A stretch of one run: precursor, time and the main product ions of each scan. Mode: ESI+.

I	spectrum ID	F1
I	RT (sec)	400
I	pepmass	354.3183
m/z	Intensität
129.107	28
145.106	28
151.148	18
161.953	22
219.889	31
298.085	19
313.291	29
331.304	100
349.324	18
354.320	96

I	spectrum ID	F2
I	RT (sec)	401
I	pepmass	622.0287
m/z	Intensität
177.024	5
191.002	6
246.983	6
250.911	5
274.933	8
321.243	8
415.980	6
540.012	11
619.316	10
622.026	100

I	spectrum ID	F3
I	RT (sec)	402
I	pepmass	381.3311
m/z	Intensität
97.095	5
170.981	6
171.149	4
194.112	6
194.147	6
253.174	5
343.179	5
360.242	5
363.314	4
381.329	100

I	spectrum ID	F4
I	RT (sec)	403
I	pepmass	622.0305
m/z	Intensität
167.966	6
204.977	8
228.910	7
247.931	12
253.147	7
331.956	6
362.287	8
539.971	11
619.305	11
622.025	100

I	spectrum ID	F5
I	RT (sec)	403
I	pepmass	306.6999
m/z	Intensität
121.012	69
163.036	56
167.144	78
179.970	92
192.826	61
264.012	75
288.231	77
289.177	68
289.800	100
303.174	61

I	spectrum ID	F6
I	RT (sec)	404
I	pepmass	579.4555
m/z	Intensität
191.013	26
261.111	27
319.223	100
321.239	82
322.231	23
323.263	23
340.096	22
345.069	29
359.242	21
445.308	20

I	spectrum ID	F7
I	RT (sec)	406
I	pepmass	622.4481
m/z	Intensität
302.246	23
303.249	7
343.190	100
344.196	20

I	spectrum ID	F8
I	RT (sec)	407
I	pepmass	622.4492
m/z	Intensität
177.089	5
302.243	24
303.242	7
341.184	6
343.190	100
344.194	6
345.205	5
413.971	8
455.991	5
540.001	7

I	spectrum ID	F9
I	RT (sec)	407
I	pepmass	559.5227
m/z	Intensität
109.102	18
111.114	21
142.133	18
183.163	22
184.069	19
206.137	24
246.237	22
263.242	27
280.262	100
302.239	60

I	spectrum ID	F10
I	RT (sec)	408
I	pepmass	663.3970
m/z	Intensität
130.064	12
238.982	11
302.247	27
303.883	13
314.967	10
341.169	12
343.194	100
365.229	14
382.198	20
519.776	11

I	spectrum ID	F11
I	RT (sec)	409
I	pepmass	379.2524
m/z	Intensität
103.022	31
169.191	9
175.041	100
176.044	18
192.038	14
193.051	26
302.243	7
339.252	9
361.237	31
377.239	9

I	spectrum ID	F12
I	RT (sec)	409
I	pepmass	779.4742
m/z	Intensität
158.911	5
302.244	8
369.225	6
399.216	13
400.218	7
401.232	100
402.241	11
403.233	8
443.246	6
694.007	7

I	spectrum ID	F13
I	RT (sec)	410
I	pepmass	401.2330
m/z	Intensität
157.998	8
213.215	6
224.051	6
330.180	17
336.321	7
352.196	7
366.152	8
399.219	100
399.297	7
401.233	59

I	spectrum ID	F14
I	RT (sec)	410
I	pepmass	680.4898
m/z	Intensität
399.217	100
400.222	21
401.232	22
402.234	7

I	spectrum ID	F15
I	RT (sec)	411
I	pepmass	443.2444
m/z	Intensität
95.088	3
124.082	4
141.128	3
164.921	3
171.024	3
282.077	3
385.211	18
386.206	3
424.245	4
443.244	100

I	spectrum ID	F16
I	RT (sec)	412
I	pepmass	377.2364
m/z	Intensität
102.984	15
119.016	100
120.994	26
139.006	64
191.035	40
209.050	16
307.191	23
333.249	8
334.180	7
375.305	8

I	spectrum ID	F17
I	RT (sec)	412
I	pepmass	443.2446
m/z	Intensität
182.974	13
203.035	10
270.011	9
365.196	10
385.202	17
411.815	12
424.384	10
440.314	12
441.312	9
443.244	100

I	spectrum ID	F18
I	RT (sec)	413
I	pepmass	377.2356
m/z	Intensität
119.016	100
120.994	52
121.030	11
139.005	43
191.040	46
200.056	11
209.046	14
307.192	38
338.172	11
350.272	10

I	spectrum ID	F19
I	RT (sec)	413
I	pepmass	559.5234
m/z	Intensität
100.074	7
109.099	7
161.132	12
163.148	15
245.227	19
263.237	38
264.238	18
280.262	100
281.264	22
302.244	33

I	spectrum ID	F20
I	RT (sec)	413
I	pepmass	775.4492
m/z	Intensität
184.076	25
235.234	27
245.830	25
304.251	29
399.216	100
401.226	30
460.008	25
500.407	29
620.966	27
676.961	25

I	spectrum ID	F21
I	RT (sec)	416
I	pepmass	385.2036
m/z	Intensität
121.105	8
245.090	6
267.160	12
287.132	5
364.172	5
369.294	7
380.182	7
383.168	5
383.218	6
385.198	100

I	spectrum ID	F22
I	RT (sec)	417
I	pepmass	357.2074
m/z	Intensität
127.104	3
225.218	4
280.268	4
296.150	3
297.241	4
332.219	12
341.215	3
355.270	4
355.320	10
357.207	100

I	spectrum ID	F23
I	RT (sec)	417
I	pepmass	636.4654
m/z	Intensität
302.247	15
357.206	100
357.253	5
358.211	16
359.209	4

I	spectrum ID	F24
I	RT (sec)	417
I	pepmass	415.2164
m/z	Intensität
93.072	3
102.984	3
158.029	3
184.075	12
194.011	4
357.206	6
397.289	3
411.197	3
413.330	4
415.210	100

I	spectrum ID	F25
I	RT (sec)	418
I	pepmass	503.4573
m/z	Intensität
123.115	10
263.190	8
273.018	6
301.285	5
347.286	4
365.315	6
430.369	13
431.372	13
501.285	5
503.453	100

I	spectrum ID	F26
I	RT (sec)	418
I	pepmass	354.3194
m/z	Intensität
95.089	14
99.065	17
100.076	17
131.089	18
149.028	20
206.997	13
313.290	21
331.299	100
352.321	33
354.320	91

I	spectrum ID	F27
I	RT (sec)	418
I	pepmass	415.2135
m/z	Intensität
80.949	2
109.067	3
135.079	3
177.064	3
181.194	2
184.073	3
229.180	3
264.275	4
384.383	3
415.213	100

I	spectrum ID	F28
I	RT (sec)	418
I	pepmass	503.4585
m/z	Intensität
123.119	13
124.120	10
202.077	5
228.054	5
402.373	11
430.369	17
431.370	10
432.359	7
486.425	5
503.459	100

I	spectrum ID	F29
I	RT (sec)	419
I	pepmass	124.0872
m/z	Intensität
123.084	26
123.098	18
123.964	14
124.037	43
124.088	100

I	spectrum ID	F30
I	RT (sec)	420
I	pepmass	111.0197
m/z	Intensität
77.999	61
87.006	77
89.004	54
99.948	30
100.012	56
107.016	65
109.027	69
111.021	100

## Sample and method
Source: Homo sapiens
Mass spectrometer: maXis
Study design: Saliva from children with severe dental caries and caries-free children was profiled by untargeted LC-MS/MS to check whether small-molecule profiles differ with oral health status. The results were compared with biosynthetic gene clusters predicted from oral metagenomes.
Material: saliva
Dentition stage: Mixed
Clinical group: severe dental caries
Method: C18 reverse phase, ESI positive, maXis
Extract: methanol-water (4:1)
Data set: Children Saliva
Accession: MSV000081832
